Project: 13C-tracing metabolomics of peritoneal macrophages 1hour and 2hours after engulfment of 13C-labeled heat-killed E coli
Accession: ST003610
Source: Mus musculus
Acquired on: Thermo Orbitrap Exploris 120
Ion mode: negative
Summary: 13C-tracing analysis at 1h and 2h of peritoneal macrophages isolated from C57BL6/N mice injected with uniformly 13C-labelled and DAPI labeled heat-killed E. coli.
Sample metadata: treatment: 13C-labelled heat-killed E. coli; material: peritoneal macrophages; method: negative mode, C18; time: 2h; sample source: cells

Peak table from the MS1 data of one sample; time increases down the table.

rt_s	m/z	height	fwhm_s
123	793.579	1.1e5	9
123	438.284	9.8e4	2
123	93.001	9.2e4	1
123	507.191	8.9e4	1
123	868.607	8.4e4	4
123	469.317	2.7e5	2
123	444.142	1.9e5	11
123	465.804	1.7e5	2
123	445.187	1.6e5	2
123	409.227	1.1e5	2
123	115.040	1.1e5	4
123	385.172	9.5e4	3
123	677.550	9.4e4	2
123	467.811	3.7e5	2
123	93.824	1.7e5	2
123	407.060	1.0e5	4
123	775.597	9.3e4	5
123	112.015	9.0e4	16
123	199.170	8.1e4	3
123	886.554	6.9e4	4
124	425.258	6.5e5	2
124	351.221	2.9e5	2
124	97.328	2.1e5	2
124	321.211	2.1e5	2
124	358.122	1.6e5	5
124	439.256	1.3e5	6
124	537.320	1.2e5	1
124	241.217	9.7e4	12
124	946.513	5.0e5	7
124	489.278	3.7e5	2
124	461.310	3.4e5	2
124	459.303	2.8e5	2
124	422.152	2.7e5	3
124	967.521	2.6e5	5
124	351.188	1.6e5	4
124	94.925	1.4e5	8
124	297.244	1.1e5	11
124	312.117	1.0e5	3
124	68.996	9.5e4	3
124	833.610	9.3e4	3
124	782.497	8.3e4	2
124	255.160	8.2e4	2
124	460.307	4.3e5	2
124	462.815	3.4e5	2
124	513.310	1.9e5	2
124	462.257	1.6e5	2
124	219.088	1.1e5	2
124	523.217	1.0e5	5
124	789.612	9.6e4	6
124	965.507	9.2e4	4
124	765.913	3.6e5	8
124	195.139	2.6e5	2
124	924.468	2.6e5	2
124	872.694	2.0e5	6
124	93.824	2.0e5	2
124	932.466	1.9e5	1
124	458.801	1.7e5	2
124	341.091	1.7e5	8
124	957.510	1.6e5	5
124	526.203	1.2e5	10
124	557.336	1.1e5	1
124	431.227	1.1e5	2
124	185.028	9.7e4	5
124	365.181	7.0e4	3
125	223.134	3.1e5	2
125	919.458	2.7e5	2
125	395.247	2.6e5	2
125	97.328	2.3e5	1
125	283.192	1.8e5	5
125	454.808	1.6e5	1
125	134.865	1.1e5	4
125	397.236	1.1e5	4
125	347.226	9.7e4	2
125	791.554	8.0e4	2
125	762.585	7.6e4	2
125	780.567	6.8e4	3
125	952.518	2.8e5	9
125	784.902	1.1e5	2
125	194.906	9.4e4	2
125	435.242	9.3e4	4
125	818.592	6.4e5	19
125	830.592	3.9e5	12
125	766.916	2.4e5	4
125	954.009	2.0e5	5
125	780.918	1.7e5	4
125	461.249	1.7e5	2
125	453.804	1.6e5	2
125	341.233	1.4e5	2
125	456.271	1.3e5	3
125	748.569	1.2e5	3
125	297.207	1.1e5	3
125	393.296	9.1e4	2
125	966.514	3.3e5	7
125	857.675	2.8e5	13
125	947.015	2.5e5	7
125	439.273	2.4e5	2
125	778.560	2.3e5	11
125	299.223	2.2e5	2
125	489.147	2.2e5	15
125	207.139	1.7e5	4
125	448.167	1.4e5	8
125	147.019	9.9e4	2
126	371.244	2.5e5	2
126	483.332	1.7e5	2
126	191.108	1.3e5	4
126	404.256	7.9e4	2
126	757.915	2.3e5	6
126	351.217	1.7e5	13
126	483.300	1.5e5	1
126	115.921	1.4e5	24
126	359.262	1.3e5	16
126	766.539	1.0e5	4
126	869.611	6.7e4	1
126	431.185	1.5e5	1
126	227.202	1.5e5	13
127	437.258	2.7e5	2
127	783.901	2.0e5	5
127	359.120	1.8e5	8
127	329.233	1.4e5	1
127	507.191	1.4e5	3
127	802.560	1.2e5	6
127	379.296	9.4e4	4
127	241.181	4.2e5	4
127	766.414	3.5e5	6
127	805.580	3.4e5	10
127	585.492	2.8e5	2
127	968.023	2.5e5	8
127	782.497	1.5e5	5
127	823.467	1.4e5	3
127	413.174	1.3e5	5
127	393.223	1.3e5	2
127	371.138	6.6e5	12
127	93.824	2.8e5	3
127	571.327	2.5e5	1
127	349.091	1.8e5	13
127	444.199	1.7e5	5
127	745.558	1.7e5	8
127	565.396	1.7e5	1
127	631.516	1.4e5	2
127	846.620	1.3e5	8
127	775.904	1.3e5	5
127	587.239	1.1e5	4
127	830.979	1.1e5	2
127	93.001	1.1e5	2
127	351.188	2.5e5	4
127	561.401	2.5e5	2
127	169.123	2.3e5	4
127	796.547	1.8e5	4
127	953.520	1.5e5	4
127	167.144	1.5e5	2
127	787.926	1.4e5	8
127	462.257	1.4e5	1
127	820.599	1.3e5	6
127	112.999	1.3e5	9
127	435.164	1.2e5	6
127	106.670	8.9e4	4
128	417.268	3.5e5	8
128	281.249	1.8e5	2
128	822.965	1.7e5	6
128	421.299	1.6e5	4
128	854.591	1.2e5	8
128	806.582	1.2e5	9
128	415.318	1.8e5	2
128	253.181	1.6e5	1
128	421.156	1.5e5	9
128	832.606	1.3e5	12
128	165.019	1.3e5	4
128	417.208	1.3e5	1
128	409.271	1.1e5	2
128	389.340	1.1e5	4
128	961.531	2.6e5	6
128	194.082	2.1e5	1
128	830.959	2.1e5	9
128	147.959	1.9e5	5
128	435.278	1.8e5	6
128	511.369	1.6e5	2
128	358.127	1.2e5	6
128	700.529	1.0e5	3
128	961.031	6.3e5	7
128	524.278	2.6e5	2
128	375.272	2.3e5	7
128	423.145	2.3e5	14
128	384.177	2.0e5	4
128	447.172	2.0e5	12
128	383.257	1.8e5	1
128	66.010	1.6e5	2
128	613.560	1.4e5	3
128	431.177	1.4e5	9
128	219.088	1.2e5	2
128	779.565	1.2e5	2
128	480.119	1.1e5	4
129	257.212	5.6e5	2
129	758.417	2.0e5	8
129	327.218	1.4e5	4
129	506.137	1.2e5	1
129	372.294	1.1e5	2
129	87.801	1.1e5	6
129	375.258	3.4e5	8
129	92.928	2.3e5	8
129	159.939	1.6e5	2
129	299.045	1.3e5	7
129	467.232	5.7e5	15
129	455.268	5.3e5	13
129	408.269	4.9e5	14
129	357.247	4.7e5	4
129	390.276	3.4e5	11
129	311.223	2.9e5	5
129	253.145	2.2e5	2
129	429.162	2.0e5	2
129	385.171	1.7e5	5
129	393.296	1.5e5	3
129	291.200	1.0e5	1
130	479.118	4.4e5	14
130	339.236	3.8e5	11
130	819.595	3.6e5	18
130	398.258	2.0e5	3
130	678.552	1.5e5	2
130	445.138	1.4e5	5
130	793.579	1.3e5	2
130	115.921	1.1e5	2
130	513.355	1.1e5	4
130	472.258	1.0e5	3
130	378.250	1.5e5	1
130	490.892	1.5e5	2
130	780.519	1.0e5	3
130	430.871	5.0e5	2
130	474.879	4.7e5	2
130	426.877	3.6e5	2
130	466.847	3.0e5	1
130	83.050	5.2e5	1
130	476.876	4.1e5	1
130	464.850	3.6e5	2
130	665.449	3.6e5	2
130	472.882	2.7e5	1
130	318.905	2.6e5	1
130	432.868	2.5e5	2
130	503.163	1.9e5	5
130	316.908	1.9e5	1
130	488.895	1.7e5	1
130	343.231	1.6e5	5
130	838.955	1.1e5	4
131	225.150	5.5e5	2
131	403.252	4.2e5	15
131	421.263	3.6e5	9
131	731.568	3.3e5	1
131	427.201	2.4e5	9
131	129.056	1.9e5	2
131	858.678	1.8e5	15
131	303.181	1.8e5	2
131	737.537	1.7e5	4
131	160.038	1.5e5	4
131	831.961	1.4e5	4
131	561.438	1.2e5	2
131	353.163	1.1e5	1
131	243.197	5.5e5	2
131	120.032	4.6e5	37
131	194.176	3.5e5	2
131	457.211	2.8e5	7
131	127.040	2.4e5	3
131	612.331	2.4e5	3
131	481.115	2.3e5	6
131	850.977	1.8e5	5
131	602.346	6.3e5	2
131	91.022	5.1e5	1
131	389.331	4.8e5	5
131	314.078	4.3e5	1
131	297.047	3.2e5	1
131	578.302	2.8e5	3
131	183.139	2.2e5	4
131	281.249	2.0e5	6
131	100.934	2.0e5	8
131	593.389	1.6e5	7
131	429.162	1.4e5	3
131	355.196	1.3e5	2
131	366.168	5.5e5	11
131	588.329	3.4e5	1
131	495.300	3.0e5	2
131	829.973	2.7e5	4
131	501.220	2.4e5	7
131	326.188	1.7e5	4
131	626.346	1.6e5	2
131	689.584	1.3e5	4
131	406.307	1.2e5	2
132	97.328	5.2e5	6
132	93.824	4.0e5	6
132	378.302	3.4e5	10
132	579.412	3.0e5	2
132	439.256	2.3e5	2
132	241.074	2.2e5	5
132	421.299	2.1e5	6
132	348.203	1.9e5	6
132	325.239	1.6e5	1
132	379.297	1.5e5	4
132	240.081	1.5e5	3
132	821.545	1.5e5	1
132	365.203	1.4e5	4
132	468.234	1.1e5	9
132	313.181	4.3e5	1
132	509.261	4.1e5	9
132	469.293	3.8e5	7
132	611.329	2.9e5	5
132	645.532	2.3e5	2
132	597.021	2.2e5	2
132	461.349	1.5e5	6
132	87.801	1.5e5	2
132	503.163	1.4e5	4
132	121.016	1.1e5	4
132	381.195	3.7e5	10
132	479.321	2.2e5	2
132	598.370	2.0e5	9
132	831.595	1.9e5	19
132	581.355	1.3e5	4
132	522.391	3.6e5	6
132	343.267	3.4e5	14
132	367.272	2.3e5	4
132	413.174	2.2e5	2
132	115.040	1.1e5	2
132	759.618	1.1e5	3
132	443.178	1.1e5	2
132	240.077	9.2e4	3
133	367.223	6.0e5	8
133	307.200	3.7e5	6
133	779.590	3.2e5	8
133	839.486	3.1e5	2
133	87.801	1.4e5	2
133	97.579	1.4e5	15
133	509.349	1.4e5	1
133	617.482	6.0e5	9
133	450.297	5.8e5	10
133	547.422	3.1e5	11
133	792.576	2.5e5	13
133	485.349	2.3e5	3
133	555.266	2.2e5	3
133	331.284	2.2e5	9
133	439.183	1.9e5	8
133	202.076	1.6e5	2
133	161.914	1.5e5	5
133	653.358	4.2e5	8
133	483.342	3.7e5	2
133	455.277	3.5e5	6
133	256.236	2.2e5	12
133	761.581	2.2e5	11
133	392.292	2.0e5	9
133	134.865	1.4e5	2
134	354.203	5.0e5	7
134	405.304	5.0e5	14
134	484.345	3.8e5	2
134	427.182	3.7e5	14
134	445.247	3.5e5	4
134	345.283	2.3e5	6
134	780.592	1.9e5	5
134	161.022	1.8e5	3
134	409.271	1.3e5	4
134	872.695	1.2e5	4
134	369.267	1.1e5	3
134	141.017	5.0e5	14
134	815.487	4.9e5	2
134	844.607	4.2e5	22
134	527.253	3.3e5	12
134	367.269	2.7e5	4
134	590.446	2.4e5	1
134	830.474	1.9e5	6
134	678.451	1.6e5	6
134	68.996	1.6e5	2
134	614.563	1.4e5	2
134	112.015	1.2e5	2
134	511.258	1.2e5	4
134	97.328	5.6e5	5
134	93.824	3.9e5	5
134	842.981	3.5e5	5
134	363.185	3.4e5	5
134	565.245	3.1e5	4
134	513.238	2.8e5	13
134	654.360	2.5e5	3
134	531.248	2.4e5	8
134	387.294	2.3e5	15
134	373.278	2.0e5	10
134	822.966	2.0e5	5
134	283.228	1.6e5	4
134	665.317	1.3e5	2
134	242.176	1.2e5	2
134	580.360	4.8e5	12
134	96.168	3.8e5	1
134	545.264	2.5e5	3
134	96.279	1.9e5	1
134	147.959	1.7e5	2
134	295.228	1.5e5	5
135	525.311	2.8e5	10
135	166.994	2.6e5	6
135	418.344	2.4e5	7
135	522.221	2.1e5	3
135	66.010	1.7e5	5
135	138.890	1.6e5	6
135	118.927	4.2e5	2
135	845.610	2.5e5	15
135	738.508	1.7e5	13
135	427.191	1.5e5	3
135	782.498	1.5e5	7
135	248.973	1.2e5	3
135	611.384	5.2e5	9
